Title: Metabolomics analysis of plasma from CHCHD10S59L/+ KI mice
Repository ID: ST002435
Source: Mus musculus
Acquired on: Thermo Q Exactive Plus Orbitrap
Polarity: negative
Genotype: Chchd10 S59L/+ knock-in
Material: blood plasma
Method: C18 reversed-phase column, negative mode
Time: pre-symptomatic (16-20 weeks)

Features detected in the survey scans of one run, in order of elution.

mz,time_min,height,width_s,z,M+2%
299.187,11.45,1.0e6,4,1,-
662.294,11.45,5.2e5,6,1,-
331.214,11.45,2.7e5,4,-,-
730.281,11.45,2.0e5,5,1,-
732.297,11.45,1.8e5,4,-,-
230.986,11.46,2.5e5,6,-,-
256.903,11.47,1.1e6,9,1,37
254.906,11.48,1.1e6,9,-,-
469.105,11.48,1.9e5,4,-,-
395.100,11.49,2.4e5,4,-,-
333.129,11.49,9.8e5,3,1,-
267.161,11.49,5.5e5,9,-,-
401.117,11.49,3.8e5,4,1,-
327.113,11.49,3.5e5,3,1,-
118.926,11.50,3.0e5,3,-,-
347.185,11.50,3.8e5,4,1,-
284.224,11.50,2.9e5,3,1,-
225.149,11.51,1.7e5,3,-,-
330.201,11.51,2.4e5,5,-,-
270.172,11.51,5.0e5,3,1,-
353.234,11.52,8.4e5,8,1,-
255.160,11.53,6.7e5,4,1,-
277.143,11.53,1.8e5,3,-,-
514.285,11.54,1.8e5,3,-,-
405.265,11.54,3.5e5,3,1,-
240.161,11.55,3.8e5,6,1,-
353.198,11.55,2.4e5,8,-,-
377.234,11.55,2.2e5,10,1,-
346.216,11.55,1.9e5,9,-,-
295.155,11.55,2.1e5,6,-,-
212.129,11.55,1.9e5,3,-,-
355.250,11.56,1.9e5,5,-,-
416.375,11.57,4.1e5,3,1,-
173.926,11.57,4.1e5,20,-,-
118.926,11.57,3.0e5,4,-,-
117.918,11.57,8.3e5,14,-,-
228.160,11.57,3.3e5,4,-,-
323.223,11.57,1.9e5,5,-,-
455.255,11.57,1.8e5,3,-,-
333.208,11.58,3.6e5,6,1,-
